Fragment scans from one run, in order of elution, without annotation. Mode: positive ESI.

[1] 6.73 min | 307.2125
Product m/z	rel_int
121.015	565
137.012	434
139.029	624
153.004	703
155.020	2810
157.007	340
171.014	10000
172.013	1161
173.006	758
219.094	336
239.120	387
304.297	391
305.215	414
305.303	1650

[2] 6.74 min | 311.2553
Product m/z	rel_int
95.017	416
111.042	751
111.094	594
131.083	535
151.092	448
172.016	583
173.011	945
201.125	497
251.238	713
296.308	470
296.330	486
309.237	437
309.326	10000
311.255	8975

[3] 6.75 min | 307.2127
Product m/z	rel_int
121.017	674
137.008	580
153.010	1331
155.020	2859
156.020	432
157.014	544
157.092	409
171.016	10000
172.013	1155
173.014	823
223.122	625
239.110	701
305.243	859
305.299	1538

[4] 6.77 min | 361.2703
Product m/z	rel_int
102.093	345
107.088	340
127.105	366
133.031	818
165.051	452
171.112	375
233.238	405
251.234	629
302.188	435
327.269	737
343.235	345
358.374	379
359.370	478
361.269	10000

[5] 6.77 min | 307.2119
Product m/z	rel_int
105.065	399
135.083	468
153.006	1416
155.019	3137
169.083	437
171.016	10000
172.012	1666
173.012	841
223.115	607
223.137	527
239.114	458
304.286	437
305.238	628
305.301	2444

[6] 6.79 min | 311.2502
Product m/z	rel_int
105.073	667
121.102	607
139.111	338
165.068	353
173.007	771
177.127	393
201.085	363
221.190	348
229.077	338
229.186	343
258.289	343
309.201	2238
309.327	10000
311.255	8281

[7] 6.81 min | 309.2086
Product m/z	rel_int
107.068	562
121.016	496
135.110	665
152.979	574
153.003	888
155.016	1711
156.006	671
170.980	1040
171.010	10000
172.013	1493
173.010	1136
249.174	580
268.300	574
309.205	2103

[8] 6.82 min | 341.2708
Product m/z	rel_int
95.085	9213
97.095	7008
106.081	6615
123.106	6690
163.036	10000
164.154	5272
167.069	5747
177.161	5903
184.125	5747
194.179	6615
219.993	7084
265.241	5272
273.185	5434
318.099	5510

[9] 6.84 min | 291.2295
Product m/z	rel_int
107.090	609
118.998	584
121.015	918
137.000	478
139.004	580
152.999	898
155.021	3440
156.021	773
156.997	1768
157.982	411
171.014	10000
172.015	1377
173.000	551
189.027	938

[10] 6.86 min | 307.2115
Product m/z	rel_int
121.014	302
137.009	595
153.007	385
155.018	2004
156.018	315
156.997	504
171.015	10000
172.017	498
173.014	291
178.074	218
223.089	251
223.121	393
240.111	224
305.306	552

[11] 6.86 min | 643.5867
Product m/z	rel_int
107.089	486
121.016	626
137.009	367
155.018	1459
157.000	287
171.016	10000
172.014	848
173.017	800
311.269	362
348.284	308
391.307	2225
392.307	910
407.305	326
643.586	397

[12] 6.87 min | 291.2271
Product m/z	rel_int
108.046	376
137.005	532
153.000	523
155.019	2544
156.022	697
156.998	1486
171.016	10000
172.017	1022
172.997	546
173.016	431
181.097	358
190.178	381
257.150	385
278.036	362

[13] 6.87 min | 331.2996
Product m/z	rel_int
105.077	496
137.014	1266
139.018	594
153.003	712
155.021	4922
156.991	461
171.016	10000
172.999	486
181.090	397
223.121	1070
239.114	456
242.116	427
329.197	559
329.246	456

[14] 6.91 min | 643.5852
Product m/z	rel_int
137.015	289
139.025	351
153.008	478
155.019	3167
156.017	559
157.019	534
171.015	10000
172.018	970
173.011	573
189.036	335
391.305	2225
392.305	1012
407.303	303
643.578	836

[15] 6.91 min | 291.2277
Product m/z	rel_int
121.015	988
137.008	762
138.989	427
153.004	897
155.021	3091
156.020	675
157.001	1071
165.054	466
171.016	10000
172.015	2324
173.014	618
179.146	427
189.023	575
239.108	418

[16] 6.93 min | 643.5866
Product m/z	rel_int
121.016	516
137.011	806
153.002	402
155.022	2291
157.013	319
171.016	10000
172.012	1116
173.004	417
189.021	387
347.257	433
363.282	356
391.302	1687
392.305	1241
393.302	376

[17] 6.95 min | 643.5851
Product m/z	rel_int
137.011	556
153.003	987
155.021	2559
171.015	10000
172.014	1034
173.014	603
189.025	646
305.244	392
321.253	363
347.254	471
363.285	1267
391.303	2664
392.309	980
406.246	363

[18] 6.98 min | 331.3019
Product m/z	rel_int
121.015	765
137.010	1174
145.049	472
153.005	1161
155.021	3132
156.018	655
171.016	10000
172.013	910
173.013	1522
189.032	404
223.110	515
239.111	480
240.124	459
329.251	480

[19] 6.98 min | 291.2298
Product m/z	rel_int
105.072	387
121.013	660
122.074	387
137.011	482
139.024	327
149.025	300
153.003	376
155.021	3091
156.020	703
156.999	645
171.015	10000
172.016	1868
173.013	2244
238.115	304

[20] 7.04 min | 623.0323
Product m/z	rel_int
331.954	1321
351.959	870
353.955	613
393.970	2317
413.977	1343
415.972	1489
455.988	2024
457.981	662
475.993	2425
477.988	3845
540.006	10000
541.008	1267
558.016	3392
623.030	8805

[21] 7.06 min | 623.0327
Product m/z	rel_int
289.942	643
331.952	1305
351.960	983
393.971	2183
413.977	1687
415.973	1212
455.987	1919
475.993	2237
477.990	3691
540.007	10000
541.010	1164
558.017	3342
620.441	585
623.033	9144

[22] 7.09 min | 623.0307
Product m/z	rel_int
171.015	657
289.943	802
331.955	1198
351.959	939
393.973	2400
413.978	1414
415.974	1544
455.988	1959
475.996	2267
477.991	3880
540.007	10000
541.011	1117
558.018	3479
623.033	8519

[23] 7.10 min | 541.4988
Product m/z	rel_int
117.073	858
131.090	610
146.107	599
289.219	2903
313.291	1184
331.303	826
441.219	2223
442.219	1404
497.278	8789
498.280	5366
499.280	1311
538.315	932
538.607	564
541.501	10000

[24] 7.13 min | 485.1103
Product m/z	rel_int
223.063	529
224.062	291
225.042	1024
226.044	410
227.040	1151
228.035	186
229.025	159
283.045	227
299.060	629
300.064	370
301.057	1052
302.061	296
303.062	288
485.109	10000

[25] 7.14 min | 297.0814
Product m/z	rel_int
98.100	807
225.047	2903
247.011	901
256.267	4683
265.021	1434
267.001	3904
267.983	734
268.005	941
281.051	2135
282.055	767
283.031	10000
283.976	814
284.030	1481
285.030	2301

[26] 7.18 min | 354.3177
Product m/z	rel_int
97.049	2554
97.105	1078
99.066	3113
100.078	1149
117.074	10000
131.090	4453
135.084	1066
147.084	2242
149.100	822
161.100	936
163.117	1157
295.285	1920
313.293	1971
331.296	980

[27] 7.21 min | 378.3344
Product m/z	rel_int
108.016	737
111.041	817
121.081	797
129.046	2240
129.076	676
145.034	807
148.085	959
153.055	706
199.147	878
251.130	717
306.131	767
335.183	696
376.213	828
378.330	10000

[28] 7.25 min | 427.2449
Product m/z	rel_int
109.099	251
167.067	340
167.107	3572
168.117	260
171.014	985
175.116	251
189.017	3865
190.020	288
301.140	4099
302.144	343
315.121	5283
316.123	642
425.279	283
427.247	10000

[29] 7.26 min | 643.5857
Product m/z	rel_int
121.014	410
137.008	482
153.006	335
155.020	2610
157.003	282
171.016	10000
172.014	1003
173.016	573
189.026	259
389.295	199
391.306	2489
392.310	917
407.294	312
643.588	812

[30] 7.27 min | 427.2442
Product m/z	rel_int
109.107	1219
125.104	705
151.151	988
155.020	936
165.094	876
167.105	3809
171.012	2720
189.015	3840
296.326	652
301.100	672
301.135	2286
315.117	3794
316.126	1482
427.242	10000

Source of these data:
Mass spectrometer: maXis
Study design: Fungus garden of the leafcutter-like ant Trachymyrmex septentrionalis was deconstructed into fungus garden samples, corn flour substrate, ant trash and ants. Extracts were profiled by LC-MS/MS to map the chemistry of each component.
Method: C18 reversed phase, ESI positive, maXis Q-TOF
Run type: blank
Study: 3D Trachymyrmex septentrionalis fungus garden deconstruction
